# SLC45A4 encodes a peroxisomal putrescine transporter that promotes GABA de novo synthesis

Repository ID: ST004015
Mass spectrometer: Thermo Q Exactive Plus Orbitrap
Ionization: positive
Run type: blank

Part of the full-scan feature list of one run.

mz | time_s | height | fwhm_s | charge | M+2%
162.008 | 496 | 2.8e4 | 48 | - | -
286.200 | 496 | 2.1e4 | 11 | - | -
238.937 | 497 | 2.4e4 | 54 | - | -
335.181 | 497 | 4.9e4 | 99 | - | -
396.881 | 498 | 2.1e4 | 4 | - | -
208.024 | 498 | 2.5e4 | 50 | - | -
138.055 | 498 | 2.1e4 | 8 | - | -
172.169 | 498 | 2.8e4 | 108 | - | -
91.054 | 499 | 2.1e4 | 2 | - | -
117.114 | 499 | 2.1e4 | 5 | - | -
437.908 | 499 | 2.8e4 | 10 | - | -
309.282 | 499 | 2.6e4 | 57 | - | -
266.174 | 499 | 2.2e4 | 3 | - | -
200.164 | 499 | 2.2e4 | 4 | - | -
186.148 | 500 | 2.2e4 | 4 | - | -
382.967 | 500 | 2.2e4 | 3 | - | -
251.046 | 501 | 2.1e4 | 3 | - | -
146.092 | 501 | 2.4e4 | 16 | - | -
388.253 | 502 | 2.5e4 | 35 | - | -
196.118 | 502 | 2.5e4 | 59 | - | -
172.943 | 502 | 2.3e4 | 7 | - | -
197.008 | 502 | 3.5e4 | 112 | - | -
302.243 | 502 | 2.6e4 | 19 | - | -
502.973 | 502 | 2.2e4 | 12 | - | -
188.092 | 503 | 4.1e4 | 54 | - | -
109.101 | 504 | 2.1e4 | 4 | - | -
154.122 | 504 | 2.4e4 | 2 | - | -
200.164 | 504 | 2.2e4 | 6 | - | -
169.126 | 504 | 2.3e4 | 6 | - | -
190.175 | 505 | 2.3e4 | 5 | - | -
101.079 | 505 | 3.3e4 | 118 | - | -
286.143 | 506 | 3.5e4 | 43 | - | -
183.102 | 506 | 2.5e4 | 49 | - | -
208.075 | 506 | 2.4e4 | 21 | - | -
73.077 | 506 | 2.2e4 | 3 | - | -
397.991 | 507 | 2.9e4 | 39 | - | -
249.169 | 507 | 2.8e4 | 134 | - | -
117.066 | 507 | 3.0e4 | 136 | - | -
240.144 | 507 | 2.4e4 | 4 | - | -
84.064 | 507 | 2.1e4 | 3 | - | -
340.020 | 508 | 2.5e4 | 25 | - | -
208.024 | 508 | 2.3e4 | 9 | - | -
187.107 | 508 | 2.2e4 | 8 | - | -
180.109 | 508 | 2.7e4 | 76 | - | -
238.180 | 508 | 2.5e4 | 51 | - | -
117.114 | 508 | 2.6e4 | 55 | - | -
180.101 | 508 | 2.5e4 | 9 | - | -
438.967 | 508 | 2.3e4 | 23 | - | -
169.126 | 508 | 2.3e4 | 3 | - | -
315.963 | 508 | 2.2e4 | 6 | - | -
144.032 | 509 | 2.6e4 | 5 | - | -
174.112 | 509 | 3.1e4 | 61 | - | -
163.968 | 509 | 2.8e4 | 55 | - | -
155.117 | 509 | 2.2e4 | 10 | - | -
502.973 | 509 | 2.3e4 | 8 | - | -
344.227 | 510 | 3.1e4 | 683 | - | -
73.077 | 510 | 2.6e4 | 32 | - | -
214.953 | 511 | 4.7e4 | 48 | - | -
227.069 | 511 | 3.7e4 | 61 | - | -
88.051 | 511 | 2.2e4 | 8 | - | -
240.144 | 512 | 2.4e4 | 2 | - | -
155.117 | 512 | 2.2e4 | 8 | - | -
162.005 | 512 | 2.1e4 | 3 | - | -
226.072 | 512 | 2.7e4 | 59 | - | -
244.133 | 513 | 2.3e4 | 7 | - | -
298.994 | 514 | 4.3e4 | 61 | - | -
141.091 | 514 | 2.2e4 | 3 | - | -
222.148 | 514 | 2.2e4 | 7 | - | -
184.145 | 514 | 2.1e4 | 7 | - | -
457.959 | 515 | 4.8e4 | 38 | - | -
326.998 | 515 | 3.2e4 | 56 | - | -
285.188 | 515 | 2.7e4 | 8 | - | -
335.946 | 515 | 2.3e4 | 4 | - | -
195.044 | 515 | 2.2e4 | 3 | - | -
257.959 | 515 | 3.6e4 | 51 | - | -
308.090 | 515 | 3.2e4 | 55 | - | -
301.983 | 515 | 2.6e4 | 20 | - | -
85.042 | 515 | 2.6e4 | 34 | - | -
91.053 | 515 | 2.5e4 | 15 | - | -
167.118 | 515 | 2.5e4 | 59 | - | -
117.087 | 515 | 2.2e4 | 8 | - | -
119.126 | 516 | 2.9e4 | 66 | - | -
164.092 | 516 | 2.6e4 | 18 | - | -
143.081 | 516 | 3.8e4 | 981 | - | -
296.242 | 516 | 2.3e4 | 4 | - | -
202.019 | 517 | 2.9e4 | 56 | - | -
372.942 | 517 | 2.6e4 | 29 | - | -
373.175 | 517 | 3.9e4 | 105 | - | -
240.144 | 517 | 2.5e4 | 6 | - | -
158.972 | 518 | 2.6e4 | 4 | - | -
274.975 | 518 | 2.4e4 | 17 | - | -
140.999 | 518 | 2.2e4 | 6 | - | -
279.004 | 518 | 2.5e4 | 17 | - | -
133.076 | 518 | 2.2e4 | 6 | - | -
139.988 | 519 | 3.3e4 | 9 | - | -
283.992 | 519 | 2.4e4 | 15 | - | -
218.984 | 519 | 5.2e4 | 48 | - | -
152.070 | 519 | 3.1e4 | 60 | - | -
185.046 | 519 | 4.2e4 | 57 | - | -
413.969 | 519 | 3.2e4 | 22 | - | -
239.926 | 519 | 2.5e4 | 21 | - | -
169.126 | 519 | 2.1e4 | 4 | - | -
131.082 | 520 | 2.5e4 | 32 | - | -
98.097 | 520 | 2.4e4 | 3 | - | -
114.055 | 520 | 2.1e4 | 2 | - | -
283.026 | 520 | 2.1e4 | 3 | - | -
176.996 | 520 | 3.4e4 | 62 | - | -
355.905 | 520 | 3.1e4 | 85 | - | -
398.975 | 520 | 3.0e4 | 30 | - | -
159.970 | 520 | 2.3e4 | 19 | - | -
402.210 | 520 | 3.1e4 | 104 | - | -
187.107 | 520 | 2.8e4 | 23 | - | -
258.013 | 520 | 2.3e4 | 6 | - | -
359.991 | 521 | 3.2e4 | 55 | - | -
202.144 | 521 | 2.2e4 | 10 | - | -
376.922 | 521 | 2.1e4 | 3 | - | -
158.972 | 521 | 2.9e4 | 28 | - | -
316.001 | 521 | 2.2e4 | 11 | - | -
208.075 | 521 | 2.1e4 | 3 | - | -
114.128 | 522 | 3.9e4 | 66 | - | -
354.941 | 522 | 2.6e4 | 55 | - | -
172.943 | 522 | 2.5e4 | 22 | - | -
244.133 | 522 | 2.4e4 | 8 | - | -
141.091 | 522 | 2.4e4 | 2 | - | -
209.138 | 522 | 2.4e4 | 3 | - | -
248.169 | 522 | 2.3e4 | 18 | - | -
133.076 | 522 | 2.3e4 | 3 | - | -
76.076 | 523 | 2.4e4 | 19 | - | -
185.117 | 523 | 2.2e4 | 14 | - | -
438.967 | 523 | 2.2e4 | 17 | - | -
193.002 | 523 | 2.2e4 | 8 | - | -
358.011 | 523 | 4.0e4 | 47 | - | -
169.097 | 523 | 2.1e4 | 2 | - | -
437.908 | 524 | 2.8e4 | 33 | - | -
219.037 | 524 | 2.3e4 | 9 | - | -
298.986 | 525 | 4.0e4 | 72 | - | -
459.938 | 525 | 2.2e4 | 4 | - | -
159.970 | 525 | 2.1e4 | 8 | - | -
210.133 | 525 | 2.4e4 | 37 | - | -
195.044 | 525 | 2.2e4 | 7 | - | -
164.092 | 526 | 2.1e4 | 6 | - | -
137.025 | 526 | 2.1e4 | 5 | - | -
94.071 | 526 | 2.3e4 | 11 | - | -
266.196 | 527 | 2.5e4 | 28 | - | -
103.087 | 527 | 2.5e4 | 105 | - | -
396.881 | 528 | 2.5e4 | 28 | - | -
123.084 | 528 | 2.2e4 | 3 | - | -
186.043 | 528 | 5.0e4 | 60 | - | -
162.091 | 528 | 2.3e4 | 13 | - | -
341.941 | 528 | 2.1e4 | 4 | - | -
189.018 | 529 | 3.4e4 | 68 | - | -
91.053 | 529 | 2.4e4 | 65 | - | -
112.076 | 529 | 2.3e4 | 47 | - | -
139.988 | 530 | 3.7e4 | 3 | - | -
497.959 | 530 | 2.9e4 | 46 | - | -
596.903 | 530 | 2.5e4 | 9 | - | -
238.179 | 530 | 2.1e4 | 12 | - | -
481.980 | 530 | 2.2e4 | 7 | - | -
117.087 | 530 | 2.4e4 | 10 | - | -
367.237 | 530 | 2.3e4 | 18 | - | -
208.024 | 530 | 2.2e4 | 17 | - | -
101.108 | 531 | 2.4e4 | 20 | - | -
141.091 | 531 | 2.1e4 | 6 | - | -
202.026 | 531 | 3.6e4 | 60 | - | -
186.024 | 531 | 2.5e4 | 40 | - | -
91.055 | 531 | 2.2e4 | 20 | - | -
180.102 | 531 | 2.1e4 | 7 | - | -
85.042 | 532 | 2.8e4 | 32 | - | -
125.025 | 533 | 2.9e4 | 55 | - | -
300.936 | 533 | 2.3e4 | 5 | - | -
265.176 | 533 | 3.7e4 | 78 | - | -
219.037 | 533 | 2.9e4 | 6 | - | -
155.117 | 533 | 2.4e4 | 14 | - | -
285.188 | 533 | 2.4e4 | 5 | - | -
202.144 | 533 | 2.1e4 | 6 | - | -
380.253 | 533 | 2.3e4 | 2 | - | -
240.144 | 533 | 2.2e4 | 11 | - | -
138.055 | 533 | 2.2e4 | 3 | - | -
76.076 | 535 | 2.6e4 | 15 | - | -
155.106 | 536 | 2.5e4 | 6 | - | -
405.994 | 536 | 2.4e4 | 10 | - | -
195.044 | 536 | 2.3e4 | 4 | - | -
421.973 | 536 | 4.5e4 | 40 | - | -
301.212 | 536 | 2.7e4 | 18 | - | -
331.002 | 536 | 2.3e4 | 17 | - | -
396.882 | 536 | 2.3e4 | 13 | - | -
286.201 | 537 | 2.1e4 | 5 | - | -
142.006 | 537 | 2.4e4 | 55 | - | -
112.076 | 537 | 2.4e4 | 26 | - | -
112.095 | 537 | 3.9e4 | 93 | - | -
398.988 | 537 | 2.1e4 | 14 | - | -
309.282 | 537 | 2.1e4 | 6 | - | -
444.931 | 538 | 2.3e4 | 1 | - | -
141.091 | 538 | 2.3e4 | 12 | - | -
337.983 | 538 | 4.1e4 | 84 | - | -
141.138 | 539 | 3.3e4 | 93 | - | -
219.037 | 539 | 2.5e4 | 20 | - | -
209.153 | 539 | 2.4e4 | 10 | - | -
208.024 | 540 | 2.6e4 | 7 | - | -
94.071 | 540 | 2.1e4 | 9 | - | -
249.001 | 540 | 2.9e4 | 43 | - | -
130.123 | 540 | 2.2e4 | 4 | - | -
301.212 | 541 | 2.3e4 | 10 | - | -
380.997 | 541 | 2.5e4 | 18 | - | -
584.976 | 541 | 2.2e4 | 4 | - | -
187.107 | 542 | 2.4e4 | 11 | - | -
167.118 | 542 | 2.3e4 | 3 | - | -
159.970 | 542 | 2.3e4 | 3 | - | -
678.906 | 542 | 2.1e4 | 4 | - | -
578.959 | 542 | 4.2e4 | 37 | - | -
125.107 | 542 | 3.0e4 | 371 | - | -
141.998 | 543 | 4.2e4 | 63 | - | -
139.988 | 543 | 3.1e4 | 6 | - | -
144.102 | 543 | 2.3e4 | 13 | - | -
273.253 | 543 | 2.1e4 | 3 | - | -
162.005 | 544 | 2.3e4 | 29 | - | -
173.078 | 544 | 4.5e4 | 33 | - | -
157.083 | 544 | 2.9e4 | 31 | - | -
180.159 | 544 | 2.3e4 | 10 | - | -
184.181 | 544 | 2.1e4 | 1 | - | -
245.042 | 545 | 3.9e4 | 50 | - | -
296.242 | 545 | 2.6e4 | 28 | - | -
117.087 | 545 | 2.5e4 | 17 | - | -
244.932 | 546 | 2.5e4 | 11 | - | -
324.237 | 546 | 2.1e4 | 6 | - | -
180.109 | 547 | 2.3e4 | 14 | - | -
248.169 | 547 | 2.2e4 | 7 | - | -
84.081 | 548 | 3.2e4 | 95 | - | -
101.079 | 548 | 2.6e4 | 10 | - | -
141.091 | 548 | 2.1e4 | 12 | - | -
365.135 | 549 | 2.6e4 | 10 | - | -
95.061 | 549 | 2.6e4 | 48 | - | -
210.149 | 549 | 2.4e4 | 14 | - | -
159.970 | 549 | 2.3e4 | 4 | - | -
398.988 | 549 | 2.6e4 | 19 | - | -
248.004 | 549 | 2.5e4 | 14 | - | -
94.071 | 549 | 2.3e4 | 8 | - | -
163.968 | 549 | 2.2e4 | 12 | - | -
678.905 | 549 | 2.1e4 | 9 | - | -
140.999 | 550 | 2.1e4 | 11 | - | -
162.005 | 550 | 2.6e4 | 14 | - | -
208.024 | 550 | 2.3e4 | 8 | - | -
341.941 | 550 | 2.2e4 | 21 | - | -
266.196 | 550 | 2.2e4 | 7 | - | -
96.081 | 550 | 2.2e4 | 3 | - | -
73.077 | 551 | 2.3e4 | 16 | - | -
362.982 | 552 | 3.3e4 | 39 | - | -
362.927 | 552 | 3.0e4 | 43 | - | -
173.128 | 553 | 2.6e4 | 25 | - | -
195.044 | 553 | 2.5e4 | 4 | - | -
520.917 | 553 | 3.4e4 | 43 | - | -
210.149 | 553 | 2.3e4 | 32 | - | -
323.002 | 553 | 2.7e4 | 21 | - | -
342.960 | 554 | 2.7e4 | 51 | - | -
584.975 | 554 | 2.3e4 | 25 | - | -
380.997 | 554 | 2.1e4 | 3 | - | -
184.024 | 554 | 2.1e4 | 6 | - | -
176.023 | 554 | 3.4e4 | 72 | - | -
225.997 | 555 | 3.4e4 | 51 | - | -
196.952 | 555 | 2.9e4 | 58 | - | -
240.999 | 555 | 4.5e4 | 61 | - | -
139.988 | 555 | 3.2e4 | 3 | - | -
249.206 | 555 | 2.2e4 | 6 | - | -
237.169 | 555 | 2.2e4 | 8 | - | -
127.123 | 556 | 3.4e4 | 90 | - | -
266.974 | 556 | 2.7e4 | 40 | - | -
345.987 | 556 | 2.5e4 | 13 | - | -
360.905 | 556 | 2.1e4 | 8 | - | -
536.948 | 556 | 2.5e4 | 14 | - | -
184.971 | 556 | 2.2e4 | 19 | - | -
396.881 | 556 | 2.1e4 | 4 | - | -
486.995 | 556 | 2.8e4 | 32 | - | -
273.167 | 557 | 3.0e4 | 36 | - | -
602.920 | 557 | 2.4e4 | 22 | - | -
142.134 | 557 | 2.4e4 | 36 | - | -
342.238 | 558 | 2.3e4 | 15 | - | -
154.134 | 558 | 2.1e4 | 4 | - | -
85.042 | 558 | 2.7e4 | 22 | - | -
444.931 | 558 | 2.6e4 | 26 | - | -
208.024 | 558 | 2.3e4 | 2 | - | -
167.154 | 559 | 2.7e4 | 78 | - | -
436.944 | 559 | 2.4e4 | 28 | - | -
156.149 | 560 | 3.6e4 | 87 | - | -
116.126 | 560 | 3.0e4 | 92 | - | -
296.242 | 560 | 2.1e4 | 10 | - | -
101.108 | 560 | 2.5e4 | 10 | - | -
248.004 | 561 | 2.3e4 | 13 | - | -
76.076 | 562 | 2.4e4 | 59 | - | -
91.054 | 562 | 2.5e4 | 28 | - | -
360.957 | 562 | 2.4e4 | 15 | - | -
174.112 | 564 | 2.7e4 | 155 | - | -
95.086 | 566 | 2.2e4 | 7 | - | -
270.279 | 566 | 2.1e4 | 5 | - | -
250.949 | 566 | 2.3e4 | 9 | - | -
169.126 | 566 | 2.4e4 | 7 | - | -
114.055 | 567 | 2.2e4 | 3 | - | -
98.097 | 568 | 2.5e4 | 68 | - | -
402.899 | 568 | 2.4e4 | 39 | - | -
187.107 | 569 | 2.5e4 | 35 | - | -
109.101 | 569 | 2.4e4 | 78 | - | -
214.180 | 569 | 2.3e4 | 55 | - | -
131.082 | 570 | 2.7e4 | 38 | - | -
308.090 | 570 | 2.1e4 | 4 | - | -
251.046 | 570 | 2.1e4 | 11 | - | -
138.055 | 571 | 2.6e4 | 104 | - | -
329.243 | 571 | 2.3e4 | 29 | - | -
319.879 | 573 | 2.7e4 | 16 | - | -
285.188 | 573 | 3.2e4 | 126 | - | -
374.062 | 573 | 2.6e4 | 70 | - | -
265.176 | 574 | 2.2e4 | 6 | - | -
306.851 | 575 | 4.2e4 | 17 | - | -
273.253 | 575 | 3.9e4 | 79 | - | -
360.905 | 575 | 3.2e4 | 19 | - | -
117.066 | 575 | 2.8e4 | 82 | - | -
372.065 | 576 | 2.9e4 | 79 | - | -
123.085 | 576 | 2.4e4 | 59 | - | -
341.861 | 576 | 2.5e4 | 8 | - | -
249.169 | 577 | 2.6e4 | 224 | - | -
246.170 | 577 | 2.5e4 | 63 | - | -
238.943 | 577 | 2.2e4 | 14 | - | -
111.055 | 578 | 3.4e4 | 867 | - | -
164.092 | 578 | 2.1e4 | 24 | - | -
480.897 | 579 | 2.1e4 | 5 | - | -
200.164 | 579 | 2.1e4 | 14 | - | -
184.097 | 579 | 2.2e4 | 46 | - | -
240.144 | 580 | 2.3e4 | 47 | - | -
186.185 | 580 | 2.1e4 | 18 | - | -
322.258 | 580 | 2.1e4 | 18 | - | -
432.387 | 581 | 2.8e4 | 75 | - | -
131.082 | 581 | 2.5e4 | 52 | - | -
183.965 | 581 | 2.3e4 | 21 | - | -
264.845 | 581 | 3.2e4 | 28 | - | -
149.013 | 581 | 2.2e4 | 10 | - | -
91.054 | 581 | 2.2e4 | 4 | - | -
248.185 | 581 | 2.3e4 | 30 | - | -
243.083 | 582 | 2.2e4 | 6 | - | -
342.877 | 582 | 3.2e4 | 267 | - | -
310.201 | 582 | 2.5e4 | 129 | - | -
229.198 | 583 | 3.0e4 | 89 | - | -
323.189 | 583 | 2.3e4 | 23 | - | -
357.918 | 583 | 3.6e4 | 112 | - | -
95.086 | 583 | 2.4e4 | 49 | - | -
266.196 | 583 | 2.4e4 | 202 | - | -
224.881 | 583 | 2.1e4 | 22 | - | -
180.894 | 584 | 2.6e4 | 10 | - | -
289.248 | 584 | 2.5e4 | 67 | - | -
198.112 | 584 | 2.5e4 | 67 | - | -
350.217 | 585 | 3.3e4 | 72 | - | -
266.174 | 586 | 2.7e4 | 68 | - | -
198.148 | 586 | 2.2e4 | 31 | - | -
154.122 | 586 | 2.5e4 | 141 | - | -
117.087 | 587 | 2.4e4 | 43 | - | -
91.055 | 587 | 2.4e4 | 6 | - | -
408.285 | 587 | 2.2e4 | 48 | - | -
128.118 | 588 | 2.2e4 | 5 | - | -
91.054 | 589 | 2.1e4 | 2 | - | -
273.167 | 590 | 2.3e4 | 5 | - | -
168.138 | 590 | 2.3e4 | 3 | - | -
180.102 | 591 | 2.4e4 | 83 | - | -
134.966 | 591 | 2.7e4 | 46 | - | -
183.102 | 593 | 2.8e4 | 88 | - | -
156.948 | 593 | 3.3e4 | 72 | - | -
301.212 | 594 | 2.7e4 | 203 | - | -
112.076 | 594 | 2.6e4 | 102 | - | -
333.152 | 594 | 3.5e4 | 217 | - | -
84.081 | 594 | 2.2e4 | 16 | - | -
267.171 | 595 | 2.6e4 | 19 | - | -
165.091 | 595 | 2.4e4 | 86 | - | -
248.185 | 595 | 2.2e4 | 33 | - | -
437.345 | 595 | 3.2e4 | 78 | - | -
182.138 | 596 | 2.5e4 | 4 | - | -
167.118 | 596 | 2.3e4 | 21 | - | -
103.087 | 597 | 2.1e4 | 34 | - | -
211.002 | 597 | 2.6e4 | 52 | - | -
309.282 | 597 | 2.5e4 | 70 | - | -
323.189 | 597 | 2.3e4 | 9 | - | -
232.934 | 598 | 3.2e4 | 70 | - | -
101.108 | 598 | 2.7e4 | 31 | - | -
286.201 | 599 | 2.3e4 | 81 | - | -
173.078 | 599 | 2.1e4 | 17 | - | -
278.131 | 599 | 3.0e4 | 196 | - | -
137.025 | 600 | 2.1e4 | 10 | - | -
101.079 | 601 | 2.6e4 | 91 | - | -
202.056 | 601 | 2.3e4 | 17 | - | -
141.091 | 602 | 2.4e4 | 111 | - | -
130.123 | 602 | 2.6e4 | 58 | - | -
222.149 | 603 | 2.3e4 | 13 | - | -
251.979 | 603 | 4.2e4 | 63 | - | -
91.055 | 604 | 2.5e4 | 5 | - | -
240.956 | 604 | 2.5e4 | 67 | - | -
80.948 | 604 | 2.2e4 | 14 | - | -
296.206 | 604 | 2.1e4 | 28 | - | -
193.002 | 604 | 2.1e4 | 16 | - | -
85.042 | 606 | 2.8e4 | 55 | - | -
295.158 | 607 | 2.3e4 | 5 | - | -
185.117 | 607 | 2.7e4 | 143 | - | -
209.153 | 607 | 2.7e4 | 206 | - | -
189.073 | 607 | 2.3e4 | 55 | - | -
91.054 | 607 | 2.2e4 | 5 | - | -
264.180 | 608 | 2.2e4 | 7 | - | -
